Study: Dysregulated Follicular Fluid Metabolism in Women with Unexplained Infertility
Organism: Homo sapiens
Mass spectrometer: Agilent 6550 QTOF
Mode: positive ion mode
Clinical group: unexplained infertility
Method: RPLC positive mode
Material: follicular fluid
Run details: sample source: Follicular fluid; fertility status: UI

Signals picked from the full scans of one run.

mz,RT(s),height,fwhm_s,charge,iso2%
287.1985,454,2.4e3,17,-,-
302.2550,454,2.2e3,21,-,-
330.2535,454,2.1e3,17,-,-
529.2740,454,2.1e3,24,-,-
314.1735,454,2.0e3,80,-,-
257.1882,457,1.0e4,98,1,-
361.2342,457,5.4e3,61,-,-
332.2757,457,4.8e3,41,-,-
223.0947,457,3.5e3,77,-,-
887.6301,457,2.0e3,14,-,-
235.2039,460,1.3e4,62,1,-
384.2328,460,8.4e3,14,-,-
311.1980,460,8.2e3,66,-,-
253.2125,460,7.4e3,35,-,-
247.2039,460,6.7e3,45,-,-
375.1182,460,6.5e3,35,-,-
329.2445,460,6.2e3,41,-,-
328.1383,460,5.3e3,14,-,-
359.2922,460,5.2e3,34,-,-
291.2303,460,5.2e3,95,-,-
319.0772,460,4.1e3,52,-,-
507.2922,460,3.8e3,35,-,-
524.3182,460,3.8e3,35,-,-
466.2910,460,3.6e3,38,-,-
534.3123,460,3.5e3,66,-,-
199.1667,460,3.4e3,38,-,-
451.2795,460,2.8e3,54,-,-
383.2053,460,2.7e3,25,-,-
241.1931,460,2.6e3,69,-,-
518.3191,460,2.2e3,14,-,-
225.0907,460,2.1e3,31,-,-
338.2651,460,1.9e3,38,-,-
299.1992,460,1.7e3,21,-,-
255.0822,464,1.4e4,49,1,-
293.1736,464,7.1e3,35,-,-
457.2740,464,6.2e3,28,-,-
544.3598,464,5.5e3,38,1,-
480.3516,464,4.6e3,32,-,-
452.3189,464,4.3e3,28,-,-
476.2623,464,4.0e3,67,-,-
364.1345,464,4.0e3,52,-,-
769.5322,464,3.3e3,28,-,-
454.3041,464,3.2e3,81,-,-
747.5498,464,2.4e3,17,-,-
229.1938,464,2.4e3,45,-,-
499.3065,464,2.4e3,48,-,-
223.2042,464,2.3e3,21,-,-
209.1152,464,2.2e3,25,-,-
395.3604,467,8.8e3,31,1,-
373.2344,467,4.1e3,53,-,-
330.2103,467,4.0e3,60,-,-
243.2089,467,3.3e3,85,-,-
200.1999,467,2.3e3,17,-,-
379.2987,471,1.3e4,66,1,-
457.3249,471,1.1e4,78,-,-
453.2950,471,8.7e3,85,-,-
459.2730,471,6.9e3,41,-,-
301.2144,471,6.4e3,35,-,-
551.3175,471,5.5e3,35,1,-
406.2767,471,4.0e3,35,-,-
447.2035,471,3.3e3,25,-,-
462.3389,471,2.9e3,42,-,-
198.1841,471,2.7e3,21,-,-
481.4026,471,2.4e3,41,-,-
408.3041,471,2.2e3,28,-,-
569.3469,471,2.2e3,14,-,-
573.2997,471,2.2e3,14,-,-
165.1263,474,6.5e3,86,-,-
492.3646,474,5.9e3,42,-,-
179.1417,474,5.7e3,66,-,-
401.2849,474,4.1e3,21,-,-
539.2952,474,3.0e3,32,-,-
153.1265,474,2.5e3,82,-,-
467.2805,474,2.0e3,28,-,-
282.1482,474,1.9e3,42,-,-
327.2495,478,1.5e4,63,1,-
269.1883,478,1.4e4,46,1,-
313.2495,478,5.5e3,18,-,-
286.2335,478,5.2e3,21,-,-
302.2214,478,4.9e3,32,-,-
567.3245,478,4.4e3,14,-,-
257.2238,478,2.9e3,53,-,-
492.2607,478,2.6e3,14,-,-
318.2966,478,2.5e3,25,-,-
308.2265,478,2.5e3,25,-,-
504.3285,478,2.2e3,28,-,-
402.2847,478,2.1e3,29,-,-
351.2485,481,1.4e4,55,-,-
317.2082,481,1.2e4,28,1,-
490.3485,481,7.4e3,55,1,-
258.2771,481,6.6e3,53,-,-
341.2618,481,4.5e3,35,-,-
329.2645,485,9.7e3,59,1,-
349.2327,485,9.7e3,69,1,-
406.3495,485,9.3e3,63,1,-
612.3695,485,8.9e3,28,1,-
339.2454,485,8.4e3,32,-,-
251.1985,485,8.0e3,39,-,-
595.3439,485,7.7e3,28,1,-
217.1935,485,6.7e3,63,-,-
352.2482,485,6.1e3,45,-,-
383.2757,485,5.5e3,53,-,-
195.0960,485,5.3e3,69,-,-
312.2572,485,5.1e3,51,-,-
522.4473,485,4.7e3,42,-,-
267.2293,485,4.6e3,42,-,-
379.2448,485,4.1e3,76,-,-
307.1889,485,3.8e3,28,-,-
127.0995,485,3.4e3,63,-,-
371.0988,485,3.1e3,25,-,-
617.3254,485,2.7e3,18,-,-
405.2596,485,2.2e3,21,-,-
362.3217,489,1.4e4,32,-,-
319.2232,489,1.0e4,49,-,-
340.2821,489,9.7e3,42,-,-
243.1730,489,9.3e3,41,-,-
423.3264,489,9.0e3,51,-,-
307.2244,489,7.6e3,82,-,-
299.2541,489,7.4e3,41,-,-
548.2428,489,6.2e3,28,-,-
390.3091,489,3.7e3,34,-,-
343.2229,489,3.6e3,73,-,-
620.3757,489,3.2e3,14,-,-
431.2158,489,3.2e3,21,-,-
303.2300,492,1.4e4,41,1,-
402.3196,492,1.2e4,42,1,-
427.2836,492,9.7e3,56,-,-
409.2720,492,5.6e3,42,1,-
547.2150,492,5.2e3,45,-,-
298.2716,492,4.4e3,32,-,-
343.1303,492,3.8e3,28,-,-
250.2164,492,3.1e3,18,-,-
363.2476,492,3.1e3,60,-,-
410.3230,492,2.8e3,45,-,-
370.2407,492,2.6e3,14,-,-
119.1052,492,2.3e3,25,-,-
656.3960,496,1.1e4,28,1,-
639.3695,496,7.8e3,28,1,-
285.2199,496,7.6e3,42,-,-
492.3052,496,6.8e3,45,-,-
363.2173,496,5.6e3,31,-,-
121.1006,496,5.3e3,72,-,-
256.2981,496,5.3e3,38,-,-
249.2193,496,5.2e3,49,-,-
450.2944,496,5.1e3,31,-,-
467.3540,496,4.9e3,31,-,-
452.2765,496,4.3e3,31,-,-
449.2890,496,4.2e3,17,-,-
195.1171,496,4.2e3,128,-,-
448.3696,496,3.7e3,28,-,-
251.2351,496,3.7e3,25,-,-
369.2402,496,3.3e3,27,-,-
661.3514,496,3.1e3,18,-,-
412.3369,496,3.0e3,27,-,-
165.0893,496,2.5e3,14,-,-
233.2248,496,2.4e3,42,-,-
440.3273,499,1.0e4,31,-,-
474.3520,499,9.9e3,55,-,-
261.2195,499,6.8e3,69,-,-
438.3123,499,6.5e3,52,-,-
285.2389,499,6.0e3,38,-,-
375.2506,499,5.5e3,24,-,-
457.3627,499,5.3e3,48,-,-
484.3788,499,4.4e3,24,-,-
212.2361,499,3.5e3,18,-,-
446.3508,499,3.4e3,28,-,-
475.3460,499,3.3e3,41,-,-
183.1362,499,2.8e3,21,-,-
231.2090,499,2.6e3,35,-,-
700.4218,502,1.2e4,27,1,-
329.2450,502,9.7e3,34,-,-
321.2387,502,9.7e3,48,1,-
418.3417,502,8.8e3,41,1,-
683.3958,502,7.9e3,30,1,-
259.2039,502,7.6e3,51,-,-
448.2914,502,7.5e3,24,-,-
371.2548,502,7.4e3,31,-,-
364.3391,502,7.3e3,27,-,-
354.2974,502,7.0e3,34,-,-
369.1224,502,6.6e3,24,-,-
384.3083,502,6.4e3,49,-,-
574.2602,502,6.2e3,20,-,-
343.2881,502,5.9e3,13,-,-
441.2629,502,5.2e3,31,-,-
493.3104,502,4.9e3,37,-,-
366.2977,502,4.4e3,34,-,-
365.3176,502,4.1e3,44,-,-
330.2973,502,3.6e3,45,-,-
414.1810,502,3.6e3,20,-,-
403.2326,502,3.4e3,13,-,-
705.3772,502,3.4e3,23,-,-
434.2684,502,3.0e3,17,-,-
239.1477,502,2.7e3,41,-,-
419.2741,506,1.2e4,26,1,-
344.3129,506,1.1e4,48,-,-
260.2353,506,1.1e4,34,-,-
269.2457,506,1.0e4,24,-,-
341.2695,506,6.6e3,23,-,-
540.3614,506,6.1e3,24,-,-
471.3253,506,6.1e3,24,-,-
